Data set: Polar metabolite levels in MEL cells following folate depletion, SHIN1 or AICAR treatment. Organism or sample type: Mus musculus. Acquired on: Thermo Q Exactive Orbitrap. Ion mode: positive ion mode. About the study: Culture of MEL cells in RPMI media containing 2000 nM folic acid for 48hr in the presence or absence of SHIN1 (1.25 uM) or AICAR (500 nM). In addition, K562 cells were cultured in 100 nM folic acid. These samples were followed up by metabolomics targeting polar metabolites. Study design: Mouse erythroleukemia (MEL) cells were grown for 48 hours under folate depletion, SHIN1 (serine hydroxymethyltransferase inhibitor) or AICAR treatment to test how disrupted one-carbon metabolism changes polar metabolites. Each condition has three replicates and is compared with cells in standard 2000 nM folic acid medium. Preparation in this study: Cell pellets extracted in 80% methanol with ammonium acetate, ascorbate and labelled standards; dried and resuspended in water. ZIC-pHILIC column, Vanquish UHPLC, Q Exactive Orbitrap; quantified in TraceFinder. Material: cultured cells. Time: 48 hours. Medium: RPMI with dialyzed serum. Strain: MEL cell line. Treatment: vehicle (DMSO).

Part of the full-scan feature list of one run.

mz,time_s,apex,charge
812.672,126,1.2e6,-
216.196,126,1.1e6,-
749.616,126,8.9e5,-
135.102,126,8.3e5,-
443.277,126,7.6e5,-
160.043,126,6.9e5,-
125.035,126,6.5e5,-
237.170,126,6.4e5,-
516.303,126,5.9e5,1
604.355,126,5.7e5,-
362.109,126,4.3e5,-
453.137,126,4.0e5,-
436.109,126,3.9e5,-
354.093,126,3.7e5,-
82.732,126,3.5e5,-
402.103,126,3.2e5,-
388.088,126,3.0e5,-
275.076,126,2.8e5,-
322.077,126,2.7e5,-
465.260,126,2.6e5,-
294.119,126,2.5e5,-
335.108,126,1.7e6,-
347.109,126,7.0e5,-
253.155,126,4.6e5,-
258.170,126,3.7e5,-
357.181,126,3.6e5,1
144.029,128,2.0e6,-
223.181,128,1.7e6,-
468.309,128,1.7e6,1
209.056,128,1.6e6,-
116.034,128,1.3e6,-
181.170,128,1.1e6,-
146.118,128,1.0e6,-
487.304,128,9.3e5,1
221.165,128,7.6e5,-
299.087,128,7.3e5,-
282.279,128,6.6e5,-
337.140,128,6.4e5,-
318.082,128,6.1e5,-
171.149,128,6.0e5,-
240.123,128,5.6e5,-
254.065,128,5.4e5,-
794.631,128,5.4e5,-
172.133,128,4.8e5,-
168.066,128,4.7e5,-
154.050,128,4.2e5,-
301.285,128,4.0e5,-
203.055,128,4.0e5,-
355.225,128,3.9e5,-
361.124,128,3.2e5,-
296.098,128,2.8e5,-
285.130,128,2.8e5,-
377.119,128,2.6e5,-
344.098,128,2.6e5,-
432.281,128,1.5e6,1
371.229,128,3.8e5,-
811.668,129,2.1e6,-
300.290,129,2.0e6,-
321.133,129,1.9e6,1
198.040,129,1.4e6,-
225.196,129,1.3e6,-
241.118,129,1.2e6,-
183.113,129,1.1e6,-
237.061,129,1.0e6,-
242.175,129,9.9e5,-
143.045,129,8.9e5,-
180.102,129,8.8e5,-
182.045,129,8.0e5,-
266.173,129,7.7e5,-
452.121,129,7.3e5,-
330.082,129,6.3e5,-
198.186,129,5.7e5,-
338.160,129,5.6e5,-
298.274,129,5.4e5,-
152.047,129,5.3e5,-
194.045,129,5.2e5,-
512.335,129,5.1e5,-
248.136,129,5.0e5,-
181.097,129,4.9e5,-
268.103,129,4.9e5,-
263.077,129,4.3e5,-
183.102,129,4.2e5,-
312.072,129,4.0e5,-
440.278,129,3.5e5,-
442.120,129,3.2e5,-
353.135,129,2.8e5,-
307.104,129,2.8e5,-
366.103,129,2.7e5,-
286.274,129,2.6e5,-
388.254,129,1.9e6,1
294.082,129,1.3e6,1
408.114,129,5.0e5,-
213.124,131,2.1e6,-
290.087,131,2.0e6,1
259.043,131,1.8e6,-
193.144,131,1.7e6,-
508.131,131,1.7e6,1
258.134,131,1.6e6,1
229.034,131,1.6e6,-
336.129,131,1.2e6,-
